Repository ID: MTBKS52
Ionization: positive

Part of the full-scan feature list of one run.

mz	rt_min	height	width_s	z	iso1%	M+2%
158.965	3.74	6.1e1	10	-	-	-
408.186	3.77	2.0e2	3	-	-	-
596.171	3.78	4.8e1	3	-	-	-
265.159	3.80	4.9e1	3	-	-	-
583.163	3.81	3.7e2	6	-	-	-
1161.310	3.81	6.5e1	3	1	55	-
579.140	3.81	5.7e1	3	-	-	-
580.149	3.81	8.9e1	4	-	-	-
158.966	3.84	5.8e1	7	-	-	-
408.187	3.85	2.0e2	3	1	29	-
141.961	3.85	8.3e1	6	-	-	-
581.149	3.86	4.2e3	7	1	32	-
613.148	3.86	1.0e2	6	-	-	-
634.063	3.86	7.0e1	2	-	-	-
580.143	3.86	9.5e1	4	-	-	-
635.069	3.86	5.7e1	2	-	-	-
1145.306	3.87	1.2e2	2	-	-	-
245.193	3.87	1.1e2	2	-	-	-
584.153	3.87	8.5e1	4	-	-	-
422.159	3.87	6.8e1	3	-	-	-
547.147	3.88	1.6e2	3	-	-	-
566.162	3.89	2.0e3	3	1	24	-
565.150	3.90	4.7e3	3	-	-	-
611.161	3.92	4.3e3	4	1	39	10
449.112	3.92	1.1e2	2	-	-	-
209.158	3.92	8.6e1	3	-	-	-
664.079	3.93	1.3e2	4	-	-	-
610.162	3.93	1.0e2	3	-	-	-
515.144	3.94	1.7e2	3	-	-	-
351.165	3.96	1.3e2	3	-	-	-
757.223	3.96	9.5e1	4	1	37	11
641.171	3.97	5.2e1	3	-	-	-
727.216	3.98	4.9e1	4	-	-	-
595.170	4.00	3.7e2	3	1	25	-
158.967	4.00	6.3e1	10	-	-	-
337.064	4.01	1.2e2	5	-	-	-
209.161	4.03	1.5e2	3	-	-	-
191.148	4.03	7.6e1	3	-	-	-
652.809	4.04	8.6e1	2	-	-	-
565.150	4.06	4.9e3	3	-	-	-
566.161	4.06	1.6e3	3	1	27	-
245.191	4.06	1.1e2	2	-	-	-
547.147	4.06	1.1e2	4	-	-	-
956.136	4.07	7.5e1	3	-	-	-
727.212	4.08	1.6e2	3	1	30	-
731.058	4.08	1.6e2	4	1	25	-
437.996	4.08	1.6e2	3	-	-	-
1068.114	4.08	1.4e2	2	1	72	-
434.025	4.08	9.9e1	2	-	-	-
787.221	4.09	8.6e1	3	1	42	-
449.111	4.12	9.7e2	3	1	24	-
113.970	4.12	5.8e1	5	-	-	-
151.045	4.13	5.2e1	3	-	-	-
618.060	4.15	7.5e1	4	-	-	-
565.138	4.16	5.8e3	2	-	-	-
566.160	4.16	2.4e3	4	1	24	-
547.147	4.16	2.3e2	4	1	30	-
1129.302	4.16	1.3e2	3	-	-	-
1183.234	4.16	9.4e1	3	-	-	-
610.269	4.16	8.9e1	3	-	-	-
618.072	4.16	8.7e1	4	-	-	-
592.113	4.16	7.1e1	3	-	-	-
587.141	4.16	5.6e1	5	-	-	-
664.082	4.17	5.6e1	4	-	-	-
655.192	4.23	1.0e2	3	-	-	-
158.966	4.23	6.1e1	9	-	-	-
493.146	4.23	6.0e1	3	-	-	-
610.258	4.24	8.9e1	4	-	-	-
236.189	4.26	1.5e2	4	-	-	-
1242.242	4.28	1.4e2	3	1	84	-
596.173	4.29	3.0e3	3	1	23	5
648.084	4.29	2.3e2	4	-	-	-
434.120	4.29	7.7e1	3	-	-	-
617.149	4.29	7.5e1	5	-	-	-
651.084	4.29	5.5e1	4	-	-	-
536.233	4.30	5.1e1	2	-	-	-
480.228	4.35	4.6e2	3	1	28	-
158.967	4.36	6.8e1	12	-	-	-
741.203	4.36	6.2e1	4	-	-	-
179.075	4.38	1.1e2	3	-	-	-
757.202	4.39	3.8e3	3	1	35	10
536.235	4.39	5.2e1	4	-	-	-
787.210	4.41	2.1e3	4	1	38	11
623.128	4.41	1.3e2	4	-	-	-
624.147	4.41	6.0e1	4	-	-	-
647.162	4.41	5.8e1	4	-	-	-
629.205	4.41	5.4e1	4	-	-	-
626.183	4.42	2.8e3	3	1	25	6
678.091	4.42	1.4e2	5	-	-	-
463.129	4.42	1.4e2	4	-	-	-
679.101	4.42	1.2e2	3	-	-	-
1302.253	4.42	8.0e1	4	-	-	-
681.138	4.42	6.2e1	4	-	-	-
464.126	4.42	5.0e1	3	-	-	-
482.243	4.43	3.7e2	4	1	31	8
1303.276	4.43	7.4e1	4	1	62	-
480.228	4.46	4.1e2	3	1	28	-
579.173	4.47	6.3e1	6	-	-	-
579.184	4.48	6.5e1	9	1	35	-
482.240	4.51	2.3e2	4	-	-	-
